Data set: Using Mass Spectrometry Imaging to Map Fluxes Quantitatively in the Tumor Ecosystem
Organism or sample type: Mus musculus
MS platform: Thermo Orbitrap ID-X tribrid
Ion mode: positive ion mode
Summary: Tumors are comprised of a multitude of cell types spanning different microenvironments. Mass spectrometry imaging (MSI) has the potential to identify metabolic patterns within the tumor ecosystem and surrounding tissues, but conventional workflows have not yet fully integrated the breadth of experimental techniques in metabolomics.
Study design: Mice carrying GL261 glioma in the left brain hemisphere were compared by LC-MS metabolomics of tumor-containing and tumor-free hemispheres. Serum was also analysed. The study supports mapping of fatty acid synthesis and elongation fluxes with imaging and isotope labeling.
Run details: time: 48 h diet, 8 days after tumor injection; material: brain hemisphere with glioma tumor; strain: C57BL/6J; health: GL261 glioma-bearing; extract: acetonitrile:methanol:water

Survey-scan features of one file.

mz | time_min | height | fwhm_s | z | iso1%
129.102 | 7.73 | 3.9e3 | 15 | - | -
193.133 | 7.73 | 3.3e3 | 29 | - | -
134.081 | 7.73 | 2.9e3 | 42 | - | -
114.055 | 7.73 | 2.6e3 | 12 | - | -
152.055 | 7.76 | 4.5e4 | 12 | - | -
110.070 | 7.76 | 4.0e4 | 15 | - | -
442.043 | 7.76 | 3.5e4 | 13 | 1 | 16
79.041 | 7.76 | 3.2e4 | 34 | - | -
408.029 | 7.76 | 1.8e4 | 12 | - | -
138.091 | 7.76 | 1.5e4 | 17 | - | -
308.085 | 7.76 | 1.4e4 | 17 | - | -
464.025 | 7.76 | 1.3e4 | 12 | - | -
402.021 | 7.76 | 9.8e3 | 13 | - | -
506.006 | 7.76 | 6.8e3 | 12 | - | -
543.991 | 7.76 | 6.3e3 | 10 | - | -
99.055 | 7.76 | 6.0e3 | 15 | - | -
195.088 | 7.76 | 2.8e3 | 37 | - | -
538.084 | 7.79 | 1.7e4 | 10 | - | -
346.125 | 7.79 | 6.1e3 | 23 | - | -
118.086 | 7.79 | 4.4e3 | 23 | - | -
93.045 | 7.83 | 2.5e4 | 39 | - | -
234.077 | 7.83 | 2.0e4 | 54 | - | -
213.073 | 7.83 | 1.3e4 | 48 | - | -
152.071 | 7.83 | 9.9e3 | 40 | - | -
150.055 | 7.83 | 6.7e3 | 8 | - | -
357.123 | 7.83 | 6.3e3 | 17 | - | -
232.140 | 7.83 | 5.1e3 | 17 | - | -
133.080 | 7.83 | 4.9e3 | 15 | - | -
194.988 | 7.83 | 4.3e3 | 8 | - | -
139.018 | 7.83 | 3.8e3 | 25 | - | -
426.992 | 7.86 | 1.1e4 | 12 | - | -
90.055 | 7.86 | 9.9e3 | 33 | - | -
142.026 | 7.86 | 7.7e3 | 12 | - | -
123.100 | 7.86 | 5.0e3 | 8 | - | -
118.061 | 7.86 | 3.9e3 | 12 | - | -
159.113 | 7.86 | 3.7e3 | 25 | - | -
330.073 | 7.86 | 3.3e3 | 25 | - | -
261.037 | 7.89 | 7.1e4 | 12 | 1 | 6
106.086 | 7.89 | 2.6e4 | 13 | - | -
283.019 | 7.89 | 2.5e4 | 12 | - | -
243.074 | 7.89 | 2.4e4 | 15 | - | -
621.194 | 7.89 | 1.4e4 | 27 | 2 | 71
303.032 | 7.89 | 1.4e4 | 10 | - | -
278.125 | 7.89 | 1.2e4 | 15 | - | -
828.424 | 7.89 | 1.1e4 | 10 | - | -
265.056 | 7.89 | 9.4e3 | 14 | - | -
114.091 | 7.89 | 9.1e3 | 17 | - | -
121.966 | 7.89 | 8.3e3 | 12 | - | -
305.001 | 7.89 | 7.8e3 | 14 | - | -
277.096 | 7.89 | 7.4e3 | 10 | - | -
100.076 | 7.89 | 6.9e3 | 12 | - | -
710.507 | 7.89 | 6.4e3 | 21 | - | -
617.949 | 7.89 | 5.6e3 | 8 | - | -
339.014 | 7.89 | 4.9e3 | 19 | - | -
360.996 | 7.89 | 4.2e3 | 19 | - | -
320.109 | 7.89 | 4.1e3 | 8 | - | -
290.098 | 7.89 | 3.6e3 | 8 | - | -
144.065 | 7.89 | 3.5e3 | 17 | - | -
529.985 | 7.92 | 5.4e4 | 12 | 1 | 11
83.060 | 7.92 | 3.4e4 | 54 | - | -
710.078 | 7.92 | 2.5e4 | 19 | - | -
80.049 | 7.92 | 2.3e4 | 90 | - | -
375.115 | 7.92 | 1.9e4 | 10 | - | -
621.319 | 7.92 | 1.7e4 | 12 | - | -
98.984 | 7.92 | 1.7e4 | 6 | - | -
621.444 | 7.92 | 1.6e4 | 29 | - | -
90.091 | 7.92 | 1.6e4 | 59 | - | -
621.570 | 7.92 | 1.2e4 | 15 | - | -
111.075 | 7.92 | 8.4e3 | 15 | - | -
128.953 | 7.92 | 7.3e3 | 17 | - | -
185.077 | 7.92 | 6.8e3 | 12 | - | -
72.081 | 7.92 | 6.7e3 | 33 | - | -
188.070 | 7.92 | 6.1e3 | 52 | - | -
570.999 | 7.92 | 4.3e3 | 8 | - | -
157.028 | 7.92 | 4.1e3 | 52 | - | -
164.930 | 7.92 | 3.7e3 | 31 | - | -
123.055 | 7.95 | 3.6e4 | 138 | - | -
529.972 | 7.95 | 3.2e4 | 12 | 1 | 17
709.792 | 7.95 | 2.7e4 | 21 | - | -
263.087 | 7.95 | 2.0e4 | 27 | - | -
567.970 | 7.95 | 1.5e4 | 12 | - | -
589.010 | 7.95 | 1.3e4 | 12 | - | -
551.967 | 7.95 | 1.1e4 | 12 | - | -
589.952 | 7.95 | 8.2e3 | 8 | - | -
545.950 | 7.95 | 7.3e3 | 8 | - | -
551.954 | 7.95 | 7.3e3 | 8 | - | -
827.922 | 7.95 | 7.2e3 | 33 | 3 | 178
128.071 | 7.95 | 6.7e3 | 37 | - | -
828.758 | 7.95 | 6.6e3 | 21 | - | -
665.583 | 7.95 | 4.5e3 | 21 | - | -
116.002 | 7.95 | 3.2e3 | 10 | - | -
92.036 | 7.99 | 7.6e4 | 15 | 1 | 14
212.092 | 7.99 | 6.9e4 | 25 | - | -
744.083 | 8.02 | 5.7e4 | 12 | 1 | 25
828.089 | 8.02 | 1.4e4 | 21 | - | -
205.118 | 8.02 | 1.2e4 | 12 | - | -
252.054 | 8.02 | 9.0e3 | 8 | - | -
766.065 | 8.02 | 8.0e3 | 8 | - | -
484.277 | 8.02 | 6.8e3 | 12 | - | -
103.075 | 8.02 | 6.5e3 | 19 | - | -
111.075 | 8.02 | 6.3e3 | 10 | - | -
621.820 | 8.02 | 6.0e3 | 21 | - | -
97.991 | 8.02 | 5.4e3 | 40 | - | -
333.058 | 8.02 | 4.5e3 | 12 | - | -
115.123 | 8.02 | 4.4e3 | 42 | - | -
128.082 | 8.02 | 3.5e3 | 51 | - | -
189.123 | 8.02 | 2.8e3 | 19 | - | -
259.042 | 8.05 | 4.5e4 | 10 | - | -
238.038 | 8.05 | 2.9e4 | 10 | - | -
186.999 | 8.05 | 9.9e3 | 10 | - | -
123.080 | 8.05 | 6.2e3 | 23 | - | -
132.055 | 8.05 | 5.8e3 | 10 | - | -
113.107 | 8.05 | 5.6e3 | 52 | - | -
170.117 | 8.05 | 4.4e3 | 96 | - | -
125.107 | 8.05 | 4.0e3 | 27 | - | -
149.023 | 8.05 | 3.4e3 | 52 | - | -
92.032 | 8.05 | 3.0e3 | 10 | - | -
194.117 | 8.05 | 2.9e3 | 12 | - | -
146.081 | 8.05 | 2.9e3 | 21 | - | -
148.058 | 8.08 | 7.7e4 | 8 | - | -
151.075 | 8.08 | 2.2e4 | 8 | - | -
190.107 | 8.08 | 1.4e4 | 25 | - | -
158.044 | 8.08 | 1.2e4 | 8 | - | -
347.058 | 8.08 | 6.1e3 | 17 | - | -
91.054 | 8.08 | 5.5e3 | 21 | - | -
84.044 | 8.12 | 6.6e4 | 12 | - | -
350.156 | 8.12 | 4.2e4 | 8 | - | -
287.087 | 8.12 | 4.1e4 | 10 | - | -
187.000 | 8.12 | 3.3e4 | 10 | - | -
709.935 | 8.12 | 2.8e4 | 21 | - | -
609.189 | 8.12 | 2.8e4 | 8 | - | -
269.077 | 8.12 | 2.7e4 | 10 | - | -
710.220 | 8.12 | 2.6e4 | 21 | - | -
208.982 | 8.12 | 2.6e4 | 10 | - | -
289.053 | 8.12 | 2.6e4 | 10 | - | -
408.161 | 8.12 | 2.2e4 | 10 | - | -
710.364 | 8.12 | 2.0e4 | 10 | - | -
241.082 | 8.12 | 2.0e4 | 10 | - | -
538.168 | 8.12 | 1.9e4 | 12 | - | -
138.091 | 8.12 | 1.7e4 | 12 | - | -
145.134 | 8.12 | 1.7e4 | 29 | - | -
349.062 | 8.12 | 1.6e4 | 10 | - | -
363.151 | 8.12 | 1.6e4 | 10 | - | -
124.087 | 8.12 | 1.5e4 | 39 | - | -
264.978 | 8.12 | 1.4e4 | 10 | - | -
647.145 | 8.12 | 1.3e4 | 8 | - | -
84.044 | 8.12 | 1.3e4 | 10 | - | -
539.122 | 8.12 | 1.2e4 | 12 | - | -
230.964 | 8.12 | 1.2e4 | 12 | - | -
132.102 | 8.12 | 1.1e4 | 15 | - | -
709.648 | 8.12 | 1.0e4 | 14 | 1 | 44
116.071 | 8.12 | 9.1e3 | 33 | - | -
286.959 | 8.12 | 8.6e3 | 12 | - | -
226.180 | 8.12 | 8.0e3 | 60 | - | -
88.039 | 8.12 | 7.9e3 | 10 | - | -
447.029 | 8.12 | 7.8e3 | 8 | - | -
279.686 | 8.12 | 6.5e3 | 15 | - | -
111.092 | 8.12 | 6.0e3 | 60 | - | -
173.081 | 8.12 | 5.8e3 | 19 | - | -
109.076 | 8.12 | 5.4e3 | 25 | - | -
276.144 | 8.12 | 5.2e3 | 54 | - | -
679.210 | 8.12 | 4.9e3 | 25 | - | -
157.074 | 8.12 | 4.3e3 | 31 | - | -
154.086 | 8.12 | 3.9e3 | 69 | - | -
112.087 | 8.12 | 2.8e3 | 25 | - | -
319.064 | 8.15 | 7.7e4 | 10 | - | -
404.026 | 8.15 | 1.7e4 | 10 | - | -
173.477 | 8.15 | 1.6e4 | 42 | - | -
95.060 | 8.15 | 1.6e4 | 37 | - | -
112.051 | 8.15 | 1.3e4 | 19 | - | -
131.118 | 8.15 | 1.2e4 | 13 | - | -
114.091 | 8.15 | 1.1e4 | 33 | - | -
275.037 | 8.15 | 8.8e3 | 13 | - | -
472.192 | 8.15 | 8.2e3 | 8 | - | -
123.100 | 8.15 | 7.3e3 | 39 | - | -
314.108 | 8.15 | 7.3e3 | 10 | - | -
120.066 | 8.15 | 6.6e3 | 19 | - | -
118.065 | 8.15 | 6.4e3 | 23 | - | -
125.071 | 8.15 | 5.9e3 | 56 | - | -
475.203 | 8.15 | 5.6e3 | 8 | - | -
133.063 | 8.15 | 4.9e3 | 48 | - | -
137.060 | 8.15 | 4.4e3 | 65 | - | -
158.081 | 8.15 | 3.7e3 | 50 | - | -
78.009 | 8.15 | 3.4e3 | 60 | - | -
669.079 | 8.18 | 3.5e4 | 12 | - | -
635.142 | 8.18 | 3.4e4 | 8 | - | -
277.103 | 8.18 | 2.2e4 | 8 | - | -
259.092 | 8.18 | 1.8e4 | 8 | - | -
444.032 | 8.18 | 1.6e4 | 10 | - | -
279.071 | 8.18 | 1.4e4 | 12 | - | -
590.090 | 8.18 | 1.4e4 | 12 | - | -
671.075 | 8.18 | 1.3e4 | 10 | - | -
377.069 | 8.18 | 1.3e4 | 12 | - | -
121.086 | 8.18 | 1.1e4 | 10 | - | -
335.037 | 8.18 | 9.4e3 | 8 | - | -
89.060 | 8.18 | 7.9e3 | 15 | - | -
111.075 | 8.18 | 7.3e3 | 6 | - | -
262.140 | 8.18 | 6.9e3 | 10 | - | -
111.055 | 8.18 | 6.0e3 | 35 | - | -
342.139 | 8.18 | 4.3e3 | 8 | - | -
